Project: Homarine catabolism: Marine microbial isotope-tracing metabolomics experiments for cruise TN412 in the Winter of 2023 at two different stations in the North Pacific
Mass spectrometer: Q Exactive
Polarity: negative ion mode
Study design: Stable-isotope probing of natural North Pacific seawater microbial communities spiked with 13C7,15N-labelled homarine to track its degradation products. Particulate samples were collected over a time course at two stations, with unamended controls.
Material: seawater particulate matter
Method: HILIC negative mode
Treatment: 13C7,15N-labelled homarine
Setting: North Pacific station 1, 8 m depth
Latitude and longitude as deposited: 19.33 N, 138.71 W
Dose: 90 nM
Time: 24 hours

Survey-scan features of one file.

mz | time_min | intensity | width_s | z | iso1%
168.041 | 24.10 | 2.2e5 | 15 | - | -
395.372 | 24.14 | 2.2e5 | 7 | - | -
149.035 | 24.15 | 2.3e5 | 22 | - | -
101.035 | 24.16 | 2.1e5 | 8 | - | -
241.922 | 24.18 | 2.4e5 | 7 | - | -
261.918 | 24.18 | 2.2e5 | 10 | - | -
120.971 | 24.24 | 2.0e5 | 8 | - | -
102.019 | 24.25 | 2.3e5 | 4 | - | -
176.046 | 24.25 | 2.2e5 | 9 | - | -
157.123 | 24.33 | 2.1e5 | 4 | - | -
538.334 | 24.37 | 1.9e5 | 7 | - | -
151.050 | 24.42 | 2.0e5 | 6 | - | -
168.961 | 24.48 | 1.9e5 | 15 | - | -
92.032 | 24.51 | 2.0e5 | 11 | - | -
185.971 | 24.52 | 1.6e5 | 4 | - | -
85.040 | 24.55 | 2.4e5 | 9 | - | -
112.003 | 24.57 | 2.0e5 | 26 | - | -
171.067 | 24.57 | 1.8e5 | 16 | - | -
266.929 | 24.60 | 1.9e5 | 15 | - | -
71.013 | 24.60 | 1.7e5 | 15 | - | -
230.947 | 24.60 | 1.1e5 | 8 | - | -
364.873 | 24.61 | 1.7e5 | 8 | - | -
147.030 | 24.61 | 1.1e5 | 6 | - | -
397.860 | 24.63 | 1.0e5 | 7 | - | -
126.019 | 24.64 | 1.7e5 | 13 | - | -
129.091 | 24.64 | 1.3e5 | 7 | - | -
124.014 | 24.64 | 1.3e5 | 23 | - | -
306.922 | 24.64 | 9.9e4 | 9 | - | -
128.034 | 24.69 | 1.2e5 | 24 | - | -
200.957 | 24.71 | 1.8e5 | 15 | - | -
156.942 | 24.71 | 1.6e5 | 18 | - | -
137.046 | 24.71 | 1.5e5 | 15 | - | -
164.065 | 24.71 | 8.1e4 | 8 | - | -
164.082 | 24.71 | 6.0e4 | 17 | - | -
123.697 | 24.71 | 5.3e4 | 11 | - | -
222.915 | 24.72 | 1.3e5 | 15 | - | -
160.062 | 24.72 | 6.7e4 | 11 | - | -
195.052 | 24.72 | 5.4e4 | 16 | - | -
146.986 | 24.74 | 8.0e4 | 12 | - | -
188.046 | 24.74 | 5.9e4 | 15 | - | -
61.017 | 24.74 | 5.6e4 | 9 | - | -
117.019 | 24.75 | 1.1e5 | 8 | - | -
620.783 | 24.75 | 7.4e4 | 6 | - | -
157.061 | 24.75 | 6.2e4 | 9 | - | -
147.056 | 24.75 | 6.1e4 | 15 | - | -
206.068 | 24.75 | 5.6e4 | 13 | - | -
179.057 | 24.77 | 2.2e5 | 29 | - | -
97.003 | 24.77 | 2.0e5 | 25 | - | -
112.039 | 24.77 | 1.9e5 | 28 | - | -
116.034 | 24.77 | 1.4e5 | 16 | - | -
83.000 | 24.77 | 8.5e4 | 17 | - | -
77.013 | 24.77 | 6.0e4 | 10 | - | -
230.068 | 24.77 | 5.6e4 | 14 | - | -
70.029 | 24.77 | 5.1e4 | 7 | - | -
119.035 | 24.77 | 4.8e4 | 12 | - | -
223.084 | 24.77 | 4.2e4 | 12 | - | -
456.835 | 24.79 | 1.7e5 | 8 | - | -
375.869 | 24.79 | 1.7e5 | 8 | - | -
522.807 | 24.79 | 1.3e5 | 8 | - | -
288.896 | 24.79 | 1.0e5 | 9 | - | -
840.700 | 24.79 | 9.2e4 | 5 | - | -
562.799 | 24.79 | 8.9e4 | 6 | - | -
383.856 | 24.79 | 5.9e4 | 5 | - | -
179.046 | 24.79 | 3.6e4 | 9 | - | -
628.772 | 24.80 | 1.4e5 | 7 | - | -
134.985 | 24.80 | 9.2e4 | 15 | - | -
117.019 | 24.82 | 7.5e4 | 4 | - | -
219.089 | 24.82 | 6.3e4 | 14 | - | -
363.860 | 24.83 | 8.4e4 | 4 | - | -
538.781 | 24.83 | 6.9e4 | 5 | - | -
129.030 | 24.85 | 1.9e5 | 10 | - | -
79.029 | 24.85 | 1.4e5 | 27 | - | -
180.932 | 24.85 | 1.0e5 | 9 | - | -
246.904 | 24.85 | 9.2e4 | 9 | - | -
472.809 | 24.85 | 6.9e4 | 5 | - | -
244.084 | 24.86 | 4.9e4 | 11 | - | -
328.850 | 24.86 | 4.8e4 | 5 | - | -
235.084 | 24.86 | 4.2e4 | 10 | - | -
76.969 | 24.86 | 3.5e4 | 8 | - | -
87.019 | 24.88 | 1.3e5 | 22 | - | -
102.055 | 24.88 | 7.4e4 | 14 | - | -
95.060 | 24.88 | 5.1e4 | 11 | - | -
166.936 | 24.88 | 5.1e4 | 6 | - | -
158.046 | 24.88 | 4.2e4 | 11 | - | -
208.073 | 24.88 | 3.9e4 | 9 | - | -
236.079 | 24.88 | 3.4e4 | 8 | - | -
382.819 | 24.90 | 1.9e5 | 8 | - | -
448.791 | 24.90 | 1.3e5 | 6 | - | -
220.084 | 24.90 | 5.1e4 | 8 | - | -
151.025 | 24.90 | 4.7e4 | 12 | - | -
222.891 | 24.90 | 4.3e4 | 5 | - | -
464.764 | 24.91 | 1.8e5 | 6 | - | -
207.088 | 24.91 | 6.3e4 | 10 | - | -
404.827 | 24.91 | 6.0e4 | 6 | - | -
140.034 | 24.91 | 5.1e4 | 13 | - | -
103.029 | 24.93 | 3.8e4 | 14 | - | -
100.039 | 24.94 | 1.5e5 | 5 | - | -
228.089 | 24.94 | 5.6e4 | 12 | - | -
191.093 | 24.94 | 5.6e4 | 9 | - | -
192.077 | 24.94 | 5.5e4 | 14 | - | -
400.791 | 24.94 | 4.1e4 | 6 | - | -
183.934 | 24.94 | 2.9e4 | 4 | - | -
126.019 | 24.96 | 1.2e5 | 12 | - | -
